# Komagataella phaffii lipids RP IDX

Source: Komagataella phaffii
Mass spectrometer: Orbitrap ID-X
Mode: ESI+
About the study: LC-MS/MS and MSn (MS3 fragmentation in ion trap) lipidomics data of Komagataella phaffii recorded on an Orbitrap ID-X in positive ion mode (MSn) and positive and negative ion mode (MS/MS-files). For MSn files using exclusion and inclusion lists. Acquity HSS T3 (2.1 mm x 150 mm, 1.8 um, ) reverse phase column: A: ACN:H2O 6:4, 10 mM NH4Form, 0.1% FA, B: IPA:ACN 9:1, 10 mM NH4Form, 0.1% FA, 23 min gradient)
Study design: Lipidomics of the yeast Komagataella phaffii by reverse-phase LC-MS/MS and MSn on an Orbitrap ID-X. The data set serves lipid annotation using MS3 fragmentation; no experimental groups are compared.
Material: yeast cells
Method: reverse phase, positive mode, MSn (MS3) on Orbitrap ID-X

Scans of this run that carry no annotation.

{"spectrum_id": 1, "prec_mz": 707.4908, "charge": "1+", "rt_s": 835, "productMz": [326.195, 330.954, 495.398, 551.365, 552.304, 605.862, 608.587, 662.536, 663.470, 664.788], "int": [38, 33, 88, 100, 96, 44, 38, 56, 87, 58]}

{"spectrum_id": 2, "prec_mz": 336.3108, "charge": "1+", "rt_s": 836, "productMz": [70.971, 89.061, 100.006, 133.021, 137.052, 151.112, 214.875, 291.012, 319.121], "int": [10, 33, 5, 5, 5, 100, 4, 3, 19]}

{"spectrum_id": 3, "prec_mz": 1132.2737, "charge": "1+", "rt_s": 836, "productMz": [148.963, 221.096, 222.116, 461.909, 535.971, 669.982, 742.889, 758.046, 920.276, 1008.220], "int": [86, 100, 43, 37, 67, 36, 55, 55, 37, 41]}

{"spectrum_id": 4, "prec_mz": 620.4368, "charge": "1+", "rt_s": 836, "productMz": [133.003, 176.914, 233.238, 277.215, 297.103, 491.298, 494.290, 589.772, 603.535, 620.439], "int": [18, 23, 20, 35, 14, 21, 15, 15, 70, 100]}

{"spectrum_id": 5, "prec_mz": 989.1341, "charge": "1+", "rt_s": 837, "productMz": [148.978, 221.016, 259.146, 326.322, 327.102, 341.077, 418.856, 460.903, 595.925, 642.204], "int": [100, 83, 79, 99, 96, 90, 100, 84, 88, 64]}

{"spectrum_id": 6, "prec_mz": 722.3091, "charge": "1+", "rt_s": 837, "productMz": [223.068, 281.068, 284.853, 285.204, 354.971, 371.145, 428.959, 429.343, 445.181, 663.429], "int": [29, 26, 15, 19, 100, 41, 21, 17, 16, 13]}

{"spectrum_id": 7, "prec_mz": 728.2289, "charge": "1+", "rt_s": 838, "productMz": [133.144, 223.058, 280.974, 355.046, 359.004, 371.027, 403.090, 429.085, 565.538, 687.648], "int": [11, 29, 28, 100, 17, 43, 8, 79, 14, 15]}

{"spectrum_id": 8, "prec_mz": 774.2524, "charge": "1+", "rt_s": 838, "productMz": [148.908, 221.054, 239.166, 355.168, 400.814, 428.998, 475.115, 489.034, 563.146, 651.139], "int": [39, 100, 30, 36, 40, 28, 52, 43, 36, 38]}

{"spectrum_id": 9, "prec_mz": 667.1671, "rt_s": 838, "productMz": [147.100, 148.952, 206.898, 221.097, 266.775, 281.143, 284.975, 400.934, 401.300, 418.777], "int": [54, 100, 22, 91, 14, 22, 15, 61, 33, 14]}

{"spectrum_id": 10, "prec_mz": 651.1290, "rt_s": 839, "productMz": [147.078, 149.036, 221.098, 266.956, 281.104, 340.919, 400.895, 401.336, 401.941, 418.991], "int": [45, 75, 100, 19, 28, 15, 74, 15, 23, 13]}

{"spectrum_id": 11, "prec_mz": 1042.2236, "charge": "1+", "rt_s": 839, "productMz": [221.112, 285.039, 298.872, 355.106, 359.057, 371.280, 474.990, 757.158, 831.089, 919.291], "int": [27, 41, 30, 100, 39, 31, 28, 46, 29, 30]}

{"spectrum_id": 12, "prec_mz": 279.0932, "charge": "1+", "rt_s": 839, "productMz": [149.023, 167.072, 177.063, 194.942, 201.072, 205.084, 218.991, 223.007, 233.067, 251.109], "int": [100, 31, 11, 38, 36, 31, 27, 96, 17, 95]}

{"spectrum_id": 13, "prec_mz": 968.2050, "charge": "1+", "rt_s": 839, "productMz": [220.975, 299.017, 299.993, 356.063, 430.148, 460.827, 668.710, 669.984, 683.979, 758.028], "int": [35, 29, 29, 29, 28, 45, 34, 100, 37, 36]}

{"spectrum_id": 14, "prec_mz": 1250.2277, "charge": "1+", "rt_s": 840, "productMz": [222.985, 225.097, 280.999, 298.917, 299.967, 594.804, 668.901, 743.959, 790.063, 905.954], "int": [45, 36, 100, 70, 46, 31, 25, 36, 25, 36]}

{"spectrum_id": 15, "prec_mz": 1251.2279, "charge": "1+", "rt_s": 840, "productMz": [149.097, 222.910, 224.983, 238.955, 281.147, 298.962, 744.917, 818.939, 893.076, 907.176], "int": [42, 60, 45, 43, 68, 100, 41, 49, 48, 64]}

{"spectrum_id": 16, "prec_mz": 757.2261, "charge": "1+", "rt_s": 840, "productMz": [149.019, 183.961, 221.133, 239.212, 358.994, 400.975, 428.925, 474.970, 489.191, 562.913], "int": [62, 33, 100, 24, 25, 26, 22, 48, 27, 23]}

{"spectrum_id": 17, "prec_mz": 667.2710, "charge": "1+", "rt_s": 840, "productMz": [147.030, 149.005, 221.098, 266.994, 280.943, 284.967, 325.025, 341.114, 400.977, 401.311], "int": [23, 43, 100, 17, 19, 19, 19, 13, 37, 12]}

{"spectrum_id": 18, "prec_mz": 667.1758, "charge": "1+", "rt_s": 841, "productMz": [90.938, 148.882, 221.104, 299.106, 355.014, 358.985, 418.926, 474.915, 489.542, 526.060], "int": [28, 44, 100, 44, 20, 22, 22, 70, 24, 20]}

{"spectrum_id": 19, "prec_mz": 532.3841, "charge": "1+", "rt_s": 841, "productMz": [89.041, 133.041, 151.045, 164.973, 177.115, 277.235, 321.354, 403.337, 515.374, 532.386], "int": [20, 23, 12, 12, 11, 46, 8, 18, 100, 82]}

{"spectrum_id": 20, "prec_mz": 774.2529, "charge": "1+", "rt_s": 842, "productMz": [149.007, 221.107, 355.101, 358.983, 400.995, 418.993, 475.062, 489.083, 563.053, 651.139], "int": [52, 100, 49, 32, 36, 33, 61, 44, 31, 31]}

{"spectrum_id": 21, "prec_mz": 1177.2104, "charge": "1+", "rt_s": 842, "productMz": [149.054, 670.966, 745.013, 789.900, 790.924, 804.928, 878.844, 967.065, 981.101, 1055.078], "int": [40, 26, 24, 24, 62, 32, 45, 100, 29, 34]}

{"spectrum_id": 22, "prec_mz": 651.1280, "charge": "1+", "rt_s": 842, "productMz": [147.094, 149.061, 221.118, 225.010, 266.974, 281.166, 284.903, 340.998, 358.971, 401.019], "int": [33, 54, 100, 18, 13, 22, 10, 19, 9, 61]}

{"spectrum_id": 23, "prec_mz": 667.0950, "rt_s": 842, "productMz": [147.043, 149.026, 207.095, 221.061, 225.073, 267.008, 281.024, 284.962, 340.997, 400.882], "int": [64, 100, 26, 96, 28, 27, 35, 25, 25, 48]}

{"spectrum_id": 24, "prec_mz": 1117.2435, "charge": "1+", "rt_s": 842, "productMz": [149.053, 221.143, 223.026, 224.996, 596.892, 668.963, 671.025, 745.062, 759.100, 833.122], "int": [81, 88, 82, 100, 66, 52, 97, 62, 55, 55]}

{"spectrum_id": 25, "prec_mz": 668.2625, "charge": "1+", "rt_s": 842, "productMz": [223.021, 281.121, 295.063, 297.091, 299.020, 355.025, 369.073, 371.016, 429.034, 445.042], "int": [67, 31, 27, 25, 43, 87, 100, 100, 32, 34]}

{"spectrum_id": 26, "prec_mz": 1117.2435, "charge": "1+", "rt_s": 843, "productMz": [223.063, 239.095, 670.953, 685.005, 744.972, 759.024, 773.076, 833.043, 847.095, 907.061], "int": [61, 100, 51, 62, 51, 90, 71, 79, 63, 57]}

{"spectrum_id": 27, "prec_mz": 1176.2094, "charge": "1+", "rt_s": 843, "productMz": [221.128, 461.877, 534.930, 595.927, 788.935, 789.887, 803.962, 877.984, 966.072, 1054.100], "int": [72, 49, 47, 58, 62, 82, 67, 76, 100, 55]}

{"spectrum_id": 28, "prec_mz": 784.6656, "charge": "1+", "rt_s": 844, "productMz": [309.300, 648.706, 767.517], "int": [100, 4, 8]}

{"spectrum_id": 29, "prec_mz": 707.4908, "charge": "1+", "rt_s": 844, "productMz": [208.918, 229.004, 432.890, 459.302, 495.025, 495.585, 551.296, 663.397, 663.749, 664.475], "int": [11, 10, 12, 10, 10, 29, 66, 100, 48, 48]}

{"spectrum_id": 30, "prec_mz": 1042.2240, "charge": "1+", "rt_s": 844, "productMz": [149.019, 221.077, 281.016, 284.994, 355.072, 359.120, 371.046, 656.148, 831.095, 831.994], "int": [55, 43, 31, 64, 100, 39, 44, 33, 34, 40]}

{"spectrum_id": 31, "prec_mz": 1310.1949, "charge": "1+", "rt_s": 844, "productMz": [220.983, 223.034, 225.046, 460.911, 756.983, 863.975, 1025.828, 1040.068, 1100.053, 1114.239], "int": [23, 24, 33, 22, 20, 27, 46, 27, 100, 24]}

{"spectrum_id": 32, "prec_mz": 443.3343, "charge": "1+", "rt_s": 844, "productMz": [89.063, 121.051, 133.005, 147.023, 164.973, 208.868, 233.179, 314.886, 315.236, 427.363], "int": [30, 21, 20, 20, 25, 17, 24, 27, 90, 100]}

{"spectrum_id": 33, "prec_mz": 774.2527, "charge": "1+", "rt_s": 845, "productMz": [148.965, 167.072, 221.029, 239.073, 354.930, 401.010, 419.133, 475.048, 489.154, 563.028], "int": [74, 34, 100, 46, 38, 50, 43, 80, 47, 44]}

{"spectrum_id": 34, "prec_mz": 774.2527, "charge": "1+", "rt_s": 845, "productMz": [370.958, 651.133, 651.768, 666.709, 667.148, 739.384, 750.781, 755.740, 756.367, 757.218], "int": [14, 100, 13, 12, 98, 28, 10, 10, 11, 11]}

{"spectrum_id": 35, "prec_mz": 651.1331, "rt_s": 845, "productMz": [147.019, 149.018, 221.021, 222.183, 224.997, 284.992, 340.980, 400.871, 401.200, 401.962], "int": [33, 50, 100, 33, 24, 29, 21, 43, 21, 25]}

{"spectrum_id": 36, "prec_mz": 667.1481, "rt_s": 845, "productMz": [147.083, 148.872, 206.913, 221.069, 225.070, 267.274, 281.275, 285.024, 340.807, 400.979], "int": [40, 56, 16, 70, 61, 21, 17, 21, 22, 100]}

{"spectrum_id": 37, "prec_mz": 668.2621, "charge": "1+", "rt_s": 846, "productMz": [149.066, 223.080, 239.073, 281.064, 296.939, 299.136, 355.012, 369.147, 371.150, 429.105], "int": [23, 60, 15, 21, 21, 34, 100, 91, 79, 24]}

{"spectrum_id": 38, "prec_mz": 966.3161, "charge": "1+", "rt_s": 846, "productMz": [221.056, 281.108, 285.042, 299.097, 340.984, 355.104, 358.933, 371.058, 429.059, 444.939], "int": [11, 14, 32, 24, 11, 100, 39, 23, 40, 11]}

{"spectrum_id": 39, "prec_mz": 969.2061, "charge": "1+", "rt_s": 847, "productMz": [149.017, 301.067, 355.008, 356.075, 357.094, 360.149, 430.043, 431.082, 536.988, 759.146], "int": [39, 39, 50, 100, 39, 54, 43, 85, 38, 78]}

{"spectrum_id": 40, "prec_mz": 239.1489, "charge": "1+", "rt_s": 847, "productMz": [89.022, 105.080, 109.021, 119.019, 133.067, 135.172, 160.924, 162.895, 195.069, 221.010], "int": [100, 5, 7, 10, 46, 11, 5, 10, 6, 15]}

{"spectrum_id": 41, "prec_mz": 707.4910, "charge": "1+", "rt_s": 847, "productMz": [190.824, 377.899, 381.702, 439.729, 495.233, 503.052, 551.247, 607.468, 663.566, 664.495], "int": [16, 15, 26, 17, 21, 23, 62, 33, 100, 39]}

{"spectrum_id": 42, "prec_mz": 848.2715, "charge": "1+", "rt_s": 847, "productMz": [149.117, 225.007, 299.024, 341.043, 354.940, 358.945, 415.111, 429.060, 429.433, 519.089], "int": [24, 24, 77, 33, 87, 41, 31, 100, 30, 45]}

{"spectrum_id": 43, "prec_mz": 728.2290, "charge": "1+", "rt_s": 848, "productMz": [223.067, 225.220, 297.006, 298.948, 354.964, 355.408, 359.020, 371.135, 429.029, 429.467], "int": [34, 26, 25, 28, 100, 34, 26, 51, 65, 37]}

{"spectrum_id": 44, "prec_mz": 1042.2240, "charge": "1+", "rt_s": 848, "productMz": [221.087, 225.092, 299.236, 355.078, 356.046, 474.895, 669.976, 743.960, 832.076, 920.136], "int": [44, 45, 45, 100, 64, 38, 57, 69, 50, 45]}

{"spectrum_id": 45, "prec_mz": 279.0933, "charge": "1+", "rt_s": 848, "productMz": [148.954, 166.849, 167.155, 195.120, 201.029, 205.068, 219.013, 223.049, 233.043, 251.030], "int": [87, 13, 43, 24, 24, 23, 96, 78, 13, 100]}

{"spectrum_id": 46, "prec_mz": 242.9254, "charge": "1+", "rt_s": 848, "productMz": [107.033, 119.122, 173.891, 178.040, 182.945, 190.120, 201.246, 202.237, 225.193, 226.053], "int": [100, 16, 19, 17, 28, 20, 49, 24, 18, 31]}

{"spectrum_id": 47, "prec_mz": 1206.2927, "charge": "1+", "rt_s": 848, "productMz": [149.009, 221.140, 222.018, 534.938, 669.791, 744.091, 757.935, 771.040, 846.218, 906.193], "int": [31, 100, 19, 39, 20, 21, 22, 26, 20, 24]}

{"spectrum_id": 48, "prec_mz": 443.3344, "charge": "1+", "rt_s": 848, "productMz": [85.011, 89.032, 133.146, 147.148, 165.005, 176.906, 203.135, 269.207, 315.164, 427.337], "int": [13, 37, 36, 12, 33, 12, 29, 14, 84, 100]}

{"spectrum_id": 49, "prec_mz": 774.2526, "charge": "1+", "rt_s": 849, "productMz": [149.039, 221.075, 225.022, 238.968, 295.205, 299.019, 355.166, 358.855, 415.014, 419.045], "int": [40, 100, 32, 40, 24, 26, 49, 30, 21, 29]}

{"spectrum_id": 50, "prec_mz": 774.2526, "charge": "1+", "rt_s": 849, "productMz": [563.109, 637.071, 651.170, 667.212, 725.232, 738.246, 739.187, 739.766, 756.447, 757.193], "int": [9, 7, 11, 7, 19, 6, 100, 5, 5, 56]}

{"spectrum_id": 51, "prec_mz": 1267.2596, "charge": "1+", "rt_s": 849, "productMz": [149.008, 221.073, 461.067, 670.933, 730.921, 742.938, 819.018, 892.976, 907.149, 966.982], "int": [39, 100, 52, 48, 49, 53, 46, 45, 41, 88]}

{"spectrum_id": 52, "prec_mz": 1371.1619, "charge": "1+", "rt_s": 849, "productMz": [149.029, 879.014, 982.950, 983.882, 984.666, 998.917, 1072.963, 1086.911, 1161.057, 1249.057], "int": [40, 32, 31, 46, 97, 46, 64, 44, 86, 100]}

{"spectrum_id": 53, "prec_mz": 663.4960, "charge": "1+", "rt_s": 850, "productMz": [383.186, 439.268, 495.313, 496.039, 496.446, 551.376], "int": [17, 63, 100, 4, 4, 7]}

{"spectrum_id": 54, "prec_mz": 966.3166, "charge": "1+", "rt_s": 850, "productMz": [221.083, 281.010, 284.985, 298.949, 340.847, 355.078, 358.821, 371.003, 429.127, 445.138], "int": [13, 16, 27, 18, 28, 100, 35, 20, 46, 18]}

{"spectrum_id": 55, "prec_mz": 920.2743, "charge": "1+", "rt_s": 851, "productMz": [284.935, 293.038, 296.924, 299.022, 355.029, 359.046, 367.018, 371.120, 428.950, 444.935], "int": [29, 19, 19, 19, 100, 46, 36, 86, 35, 26]}

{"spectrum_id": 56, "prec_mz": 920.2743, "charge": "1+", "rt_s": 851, "productMz": [147.106, 147.113, 293.087, 355.070, 359.028, 367.106, 371.101, 429.088, 441.126, 445.120], "int": [21, 17, 19, 100, 16, 31, 93, 32, 12, 34]}

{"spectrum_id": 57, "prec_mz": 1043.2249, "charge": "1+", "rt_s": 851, "productMz": [221.139, 223.094, 225.041, 284.872, 298.989, 354.975, 355.856, 356.940, 371.034, 400.899], "int": [59, 67, 43, 45, 90, 100, 47, 59, 73, 51]}

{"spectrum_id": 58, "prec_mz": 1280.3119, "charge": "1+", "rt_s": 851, "productMz": [148.865, 221.150, 299.192, 341.073, 354.960, 355.802, 356.218, 371.085, 430.025, 460.761], "int": [22, 36, 22, 39, 100, 54, 21, 26, 33, 25]}

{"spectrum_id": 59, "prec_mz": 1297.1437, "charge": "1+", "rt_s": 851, "productMz": [220.839, 595.003, 789.004, 924.969, 938.736, 998.988, 1087.016, 1101.063, 1161.762, 1175.077], "int": [27, 29, 26, 92, 28, 62, 26, 32, 38, 100]}

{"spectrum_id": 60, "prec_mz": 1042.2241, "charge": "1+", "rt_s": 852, "productMz": [221.181, 284.996, 355.027, 358.997, 371.145, 401.028, 415.128, 429.064, 563.092, 669.048], "int": [20, 32, 100, 27, 40, 24, 32, 21, 23, 18]}

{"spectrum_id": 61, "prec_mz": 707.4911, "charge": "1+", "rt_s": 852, "productMz": [88.994, 284.191, 495.438, 498.080, 551.451, 591.194, 607.414, 663.379, 663.836, 664.654], "int": [26, 29, 38, 26, 100, 34, 33, 27, 69, 20]}

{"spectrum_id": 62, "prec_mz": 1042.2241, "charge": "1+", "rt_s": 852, "productMz": [147.111, 299.061, 355.070, 359.029, 371.101, 415.036, 429.088, 445.120, 563.071, 831.046], "int": [16, 30, 100, 19, 68, 16, 40, 19, 16, 24]}

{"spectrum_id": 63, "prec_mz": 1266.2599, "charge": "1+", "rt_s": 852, "productMz": [221.024, 460.949, 535.774, 729.021, 744.115, 817.989, 877.710, 891.884, 906.101, 980.049], "int": [100, 34, 35, 42, 42, 37, 36, 43, 34, 46]}

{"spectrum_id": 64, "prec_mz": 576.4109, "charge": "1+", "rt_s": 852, "productMz": [89.094, 133.046, 165.050, 277.134, 381.681, 447.367, 499.489, 559.329, 559.813, 576.408], "int": [38, 52, 23, 62, 10, 20, 20, 66, 26, 100]}

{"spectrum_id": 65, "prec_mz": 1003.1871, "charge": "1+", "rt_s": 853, "productMz": [165.942, 298.914, 341.170, 354.905, 499.923, 526.785, 640.050, 730.769, 798.904, 1003.193], "int": [9, 4, 10, 8, 4, 7, 8, 8, 5, 100]}

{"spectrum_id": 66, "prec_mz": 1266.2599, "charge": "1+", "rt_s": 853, "productMz": [167.055, 225.042, 239.096, 242.189, 332.174, 351.202, 394.306, 447.681, 1206.787, 1236.006], "int": [100, 53, 76, 57, 54, 62, 57, 57, 75, 56]}

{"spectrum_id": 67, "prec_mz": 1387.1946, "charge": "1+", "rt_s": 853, "productMz": [221.063, 460.998, 850.999, 983.741, 984.873, 1027.053, 1072.976, 1086.972, 1175.199, 1263.021], "int": [49, 37, 27, 26, 47, 36, 40, 38, 100, 55]}

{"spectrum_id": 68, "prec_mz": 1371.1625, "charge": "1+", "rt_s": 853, "productMz": [149.076, 220.978, 298.894, 536.849, 984.895, 998.967, 1072.962, 1086.957, 1161.046, 1249.115], "int": [23, 15, 18, 27, 63, 21, 50, 23, 62, 100]}

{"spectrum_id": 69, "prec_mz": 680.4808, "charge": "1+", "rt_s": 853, "productMz": [439.215, 495.352, 495.960, 551.417, 552.314, 607.410, 607.901, 663.508, 664.413], "int": [6, 56, 7, 75, 3, 61, 10, 100, 4]}

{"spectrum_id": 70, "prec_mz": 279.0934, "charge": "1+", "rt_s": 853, "productMz": [57.016, 148.923, 166.933, 179.190, 195.064, 201.076, 219.018, 223.005, 233.009, 251.125], "int": [11, 55, 28, 36, 33, 17, 83, 100, 15, 65]}

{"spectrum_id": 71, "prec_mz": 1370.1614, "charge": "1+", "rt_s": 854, "productMz": [535.074, 595.907, 849.921, 982.919, 983.908, 997.887, 1071.758, 1072.129, 1160.116, 1248.121], "int": [21, 39, 21, 32, 68, 36, 35, 42, 60, 100]}

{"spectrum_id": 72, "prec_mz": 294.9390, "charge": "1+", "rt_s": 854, "productMz": [59.064, 91.008, 130.954, 147.058, 158.909, 171.905, 227.065, 231.869, 234.908, 250.283], "int": [3, 100, 3, 5, 52, 6, 7, 4, 4, 4]}

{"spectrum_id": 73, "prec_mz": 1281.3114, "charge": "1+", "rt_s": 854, "productMz": [220.994, 355.086, 356.124, 357.143, 359.111, 359.988, 415.017, 429.094, 488.977, 907.163], "int": [55, 100, 38, 27, 29, 31, 29, 57, 30, 33]}

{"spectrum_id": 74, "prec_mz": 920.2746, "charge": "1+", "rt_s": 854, "productMz": [219.027, 221.135, 293.151, 298.965, 354.997, 359.224, 366.989, 370.935, 428.867, 588.988], "int": [10, 10, 31, 13, 100, 11, 14, 37, 11, 14]}

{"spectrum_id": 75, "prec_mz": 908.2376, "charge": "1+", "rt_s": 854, "productMz": [148.908, 166.998, 221.050, 415.016, 475.971, 535.932, 608.941, 624.119, 698.048, 786.061], "int": [38, 41, 70, 34, 43, 82, 32, 44, 100, 42]}

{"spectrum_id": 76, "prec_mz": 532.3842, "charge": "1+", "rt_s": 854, "productMz": [89.028, 121.003, 132.916, 163.150, 165.079, 197.122, 233.201, 277.062, 469.682, 515.364], "int": [17, 10, 20, 6, 6, 6, 7, 12, 8, 100]}

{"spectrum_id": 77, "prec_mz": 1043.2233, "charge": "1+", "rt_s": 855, "productMz": [149.012, 223.209, 282.087, 299.069, 301.089, 355.017, 357.101, 371.081, 671.048, 758.848], "int": [81, 44, 32, 42, 56, 100, 34, 64, 43, 32]}

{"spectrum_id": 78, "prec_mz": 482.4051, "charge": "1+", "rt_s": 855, "productMz": [89.078, 133.113, 177.061, 195.168, 227.131, 283.183, 465.307], "int": [29, 25, 13, 6, 5, 100, 9]}

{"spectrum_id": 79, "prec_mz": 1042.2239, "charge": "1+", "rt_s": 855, "productMz": [149.057, 223.027, 226.878, 285.040, 298.978, 354.944, 355.902, 400.932, 743.039, 743.934], "int": [64, 48, 48, 82, 69, 100, 59, 50, 55, 63]}

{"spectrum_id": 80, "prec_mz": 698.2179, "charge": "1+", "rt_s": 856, "productMz": [158.806, 222.891, 296.081, 354.838, 355.437, 357.037, 419.093, 429.143, 446.509, 692.745], "int": [48, 38, 85, 31, 88, 58, 40, 100, 35, 40]}

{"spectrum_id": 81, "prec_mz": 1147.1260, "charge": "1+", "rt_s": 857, "productMz": [221.129, 535.791, 804.083, 848.851, 849.886, 937.953, 951.998, 1025.929, 1026.440, 1114.226], "int": [22, 33, 26, 26, 59, 100, 33, 61, 35, 37]}

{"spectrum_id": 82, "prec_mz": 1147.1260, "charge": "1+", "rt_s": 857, "productMz": [147.105, 147.118, 239.095, 669.953, 863.907, 936.924, 937.923, 951.975, 1025.995, 1114.069], "int": [40, 20, 22, 16, 17, 15, 42, 20, 100, 64]}

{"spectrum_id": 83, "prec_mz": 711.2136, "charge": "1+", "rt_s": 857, "productMz": [131.995, 234.979, 354.879, 362.875, 371.034, 379.107, 438.952, 446.736, 447.828, 575.019], "int": [28, 100, 28, 33, 48, 33, 45, 33, 51, 24]}

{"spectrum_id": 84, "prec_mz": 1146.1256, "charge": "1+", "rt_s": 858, "productMz": [148.942, 221.182, 460.983, 534.904, 669.041, 728.893, 802.927, 848.879, 936.869, 1025.024], "int": [32, 29, 81, 50, 27, 36, 22, 100, 97, 61]}

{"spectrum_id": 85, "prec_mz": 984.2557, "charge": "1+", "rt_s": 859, "productMz": [225.076, 283.013, 287.010, 355.016, 355.977, 357.186, 357.998, 358.980, 371.962, 373.124], "int": [47, 41, 42, 100, 67, 94, 43, 74, 56, 62]}

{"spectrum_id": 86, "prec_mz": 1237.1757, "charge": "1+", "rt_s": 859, "productMz": [221.127, 803.048, 849.069, 863.950, 936.980, 937.937, 1024.963, 1026.062, 1040.024, 1114.095], "int": [27, 27, 39, 35, 52, 100, 29, 52, 27, 61]}

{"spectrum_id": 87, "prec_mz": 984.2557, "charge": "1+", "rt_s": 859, "productMz": [355.070, 356.071, 357.068, 358.068, 371.101, 372.102, 373.099, 374.099, 431.086, 447.118], "int": [80, 64, 100, 34, 82, 51, 87, 34, 77, 37]}

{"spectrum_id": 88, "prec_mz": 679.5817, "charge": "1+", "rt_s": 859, "productMz": [283.727, 394.454, 399.249, 455.192, 495.369, 511.247, 567.369, 623.147, 623.536, 663.418], "int": [7, 7, 6, 19, 16, 100, 19, 11, 8, 18]}

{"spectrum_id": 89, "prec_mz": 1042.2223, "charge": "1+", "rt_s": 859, "productMz": [149.135, 221.049, 299.041, 354.950, 371.091, 400.848, 609.083, 743.088, 831.082, 919.085], "int": [56, 46, 41, 58, 38, 55, 47, 100, 63, 54]}

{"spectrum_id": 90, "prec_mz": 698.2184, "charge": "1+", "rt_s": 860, "productMz": [340.911, 343.285, 425.369, 429.208, 562.707, 565.397, 569.389, 624.734, 681.520, 698.221], "int": [8, 9, 35, 12, 10, 20, 11, 8, 22, 100]}

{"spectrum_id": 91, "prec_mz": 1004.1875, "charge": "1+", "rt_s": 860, "productMz": [281.956, 309.233, 359.765, 492.257, 550.111, 595.948, 608.800, 609.979, 636.591, 859.982], "int": [70, 46, 38, 41, 81, 45, 39, 100, 38, 55]}

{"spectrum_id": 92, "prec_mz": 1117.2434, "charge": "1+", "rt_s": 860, "productMz": [149.062, 221.105, 223.040, 281.122, 299.048, 355.130, 460.820, 535.025, 595.935, 906.932], "int": [63, 100, 38, 38, 65, 50, 41, 42, 37, 37]}

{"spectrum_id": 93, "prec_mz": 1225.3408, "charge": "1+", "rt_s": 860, "productMz": [285.036, 286.991, 355.073, 356.060, 357.059, 358.941, 359.957, 360.989, 371.099, 429.160], "int": [46, 38, 76, 90, 100, 82, 48, 49, 57, 38]}

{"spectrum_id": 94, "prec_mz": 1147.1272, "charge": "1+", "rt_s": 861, "productMz": [460.852, 463.076, 804.844, 848.921, 850.903, 865.006, 938.927, 1026.884, 1027.296, 1115.120], "int": [30, 30, 32, 47, 52, 45, 100, 35, 65, 49]}

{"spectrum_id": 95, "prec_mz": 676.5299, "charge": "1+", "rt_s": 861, "productMz": [81.030, 95.047, 137.152, 158.951, 177.079, 191.054, 197.093, 200.939, 237.143, 271.098], "int": [23, 20, 12, 12, 19, 17, 100, 20, 11, 14]}

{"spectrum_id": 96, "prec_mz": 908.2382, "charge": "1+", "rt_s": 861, "productMz": [149.021, 221.094, 225.035, 238.996, 355.027, 419.049, 474.939, 535.019, 609.018, 785.226], "int": [75, 77, 27, 32, 41, 31, 31, 100, 80, 36]}

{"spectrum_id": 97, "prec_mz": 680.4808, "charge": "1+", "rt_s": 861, "productMz": [495.301, 512.268, 551.343, 551.899, 607.509, 663.519, 664.454], "int": [39, 10, 68, 7, 69, 100, 4]}

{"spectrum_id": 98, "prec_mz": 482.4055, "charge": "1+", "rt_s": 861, "productMz": [89.035, 133.044, 177.069, 195.058, 278.992, 283.123, 288.762, 422.199, 465.426], "int": [26, 23, 16, 6, 4, 100, 3, 4, 23]}

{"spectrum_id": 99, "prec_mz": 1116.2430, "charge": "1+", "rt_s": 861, "productMz": [148.961, 166.967, 221.082, 224.997, 281.003, 299.067, 355.039, 594.920, 670.013, 694.812], "int": [84, 45, 62, 62, 71, 91, 100, 65, 43, 72]}

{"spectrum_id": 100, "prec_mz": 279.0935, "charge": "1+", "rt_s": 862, "productMz": [149.010, 167.026, 195.091, 200.995, 219.090, 223.033, 232.990, 233.829, 251.150, 271.099], "int": [88, 34, 36, 18, 39, 100, 9, 9, 71, 14]}

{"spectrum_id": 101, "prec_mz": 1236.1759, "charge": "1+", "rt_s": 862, "productMz": [149.046, 221.080, 239.189, 535.016, 535.951, 849.938, 923.960, 937.829, 1026.001, 1114.257], "int": [57, 49, 39, 47, 39, 89, 100, 34, 58, 63]}

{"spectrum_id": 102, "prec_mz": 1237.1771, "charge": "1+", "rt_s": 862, "productMz": [167.044, 221.098, 418.947, 790.887, 850.863, 924.912, 938.939, 1027.021, 1101.156, 1115.059], "int": [26, 41, 24, 23, 29, 100, 53, 32, 27, 60]}

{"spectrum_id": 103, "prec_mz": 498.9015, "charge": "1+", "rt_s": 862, "productMz": [89.086, 90.998, 105.019, 158.910, 226.881, 283.090, 294.869, 362.743, 431.099], "int": [3, 19, 6, 35, 100, 4, 11, 6, 3]}

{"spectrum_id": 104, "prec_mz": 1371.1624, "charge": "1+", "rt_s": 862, "productMz": [609.024, 851.013, 938.942, 984.929, 1073.046, 1087.172, 1161.055, 1175.031, 1248.822, 1249.341], "int": [38, 33, 39, 53, 59, 38, 65, 35, 41, 100]}

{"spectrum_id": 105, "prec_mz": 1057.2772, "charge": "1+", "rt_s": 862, "productMz": [149.137, 221.017, 221.915, 222.983, 225.035, 354.964, 534.943, 596.905, 668.928, 935.269], "int": [85, 100, 34, 64, 58, 34, 35, 32, 39, 32]}

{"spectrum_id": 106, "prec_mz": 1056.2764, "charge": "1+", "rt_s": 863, "productMz": [149.029, 221.113, 223.030, 225.072, 239.039, 355.025, 534.907, 594.938, 609.015, 682.992], "int": [53, 100, 55, 69, 39, 68, 60, 73, 51, 39]}

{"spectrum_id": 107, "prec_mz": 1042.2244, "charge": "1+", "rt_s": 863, "productMz": [149.063, 220.993, 281.027, 284.987, 298.947, 355.005, 415.004, 429.019, 608.921, 919.209], "int": [78, 83, 58, 35, 50, 100, 52, 39, 58, 35]}

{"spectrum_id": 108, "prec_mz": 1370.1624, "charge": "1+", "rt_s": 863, "productMz": [148.934, 221.114, 669.955, 862.848, 937.886, 997.888, 1057.908, 1160.084, 1174.121, 1248.018], "int": [84, 52, 50, 45, 46, 100, 45, 76, 46, 97]}

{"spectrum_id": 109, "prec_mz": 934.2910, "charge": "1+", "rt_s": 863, "productMz": [225.040, 280.938, 298.998, 327.359, 341.077, 355.140, 358.697, 359.014, 370.999, 429.180], "int": [9, 23, 35, 10, 26, 100, 13, 23, 26, 24]}

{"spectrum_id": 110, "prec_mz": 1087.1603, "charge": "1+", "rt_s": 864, "productMz": [149.031, 221.062, 534.966, 536.923, 670.901, 744.947, 790.940, 804.973, 879.002, 966.985], "int": [58, 37, 26, 30, 48, 38, 100, 45, 99, 72]}

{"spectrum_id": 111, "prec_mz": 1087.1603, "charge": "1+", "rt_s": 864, "productMz": [239.095, 670.954, 744.973, 790.887, 804.939, 877.958, 878.958, 893.010, 967.028, 1055.099], "int": [32, 15, 23, 14, 30, 15, 79, 25, 100, 19]}

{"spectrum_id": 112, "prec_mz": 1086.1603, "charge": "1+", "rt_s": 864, "productMz": [149.044, 221.112, 536.015, 669.983, 744.004, 788.926, 789.951, 803.938, 877.986, 966.120], "int": [66, 53, 40, 49, 36, 50, 89, 53, 95, 100]}

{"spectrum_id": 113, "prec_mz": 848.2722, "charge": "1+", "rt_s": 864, "productMz": [149.071, 221.094, 225.058, 355.069, 358.920, 415.054, 460.976, 474.982, 563.021, 637.144], "int": [58, 100, 54, 42, 33, 32, 51, 53, 33, 45]}

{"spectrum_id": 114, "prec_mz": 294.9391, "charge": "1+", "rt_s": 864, "productMz": [90.980, 132.988, 158.960, 171.111, 172.162, 226.976, 230.121, 252.876, 277.056], "int": [100, 4, 51, 16, 15, 9, 3, 3, 5]}

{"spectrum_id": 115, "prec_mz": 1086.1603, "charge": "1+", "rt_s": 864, "productMz": [239.094, 669.955, 743.973, 789.887, 803.940, 876.958, 877.958, 892.010, 966.029, 1054.099], "int": [33, 16, 27, 15, 28, 17, 68, 27, 100, 23]}

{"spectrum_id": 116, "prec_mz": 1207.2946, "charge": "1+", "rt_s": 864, "productMz": [148.987, 221.101, 221.948, 224.972, 536.919, 670.127, 670.982, 684.971, 744.009, 744.983], "int": [43, 100, 36, 34, 30, 37, 62, 39, 30, 35]}

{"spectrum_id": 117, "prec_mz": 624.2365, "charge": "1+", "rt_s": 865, "productMz": [148.974, 221.070, 225.115, 238.852, 281.012, 295.128, 298.997, 369.081, 429.079, 607.114], "int": [17, 100, 37, 22, 17, 60, 21, 51, 6, 6]}

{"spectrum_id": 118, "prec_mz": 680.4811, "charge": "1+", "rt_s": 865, "productMz": [439.205, 495.295, 495.841, 551.377, 551.768, 552.130, 607.423, 608.236, 663.528], "int": [7, 58, 7, 70, 10, 4, 100, 5, 100]}
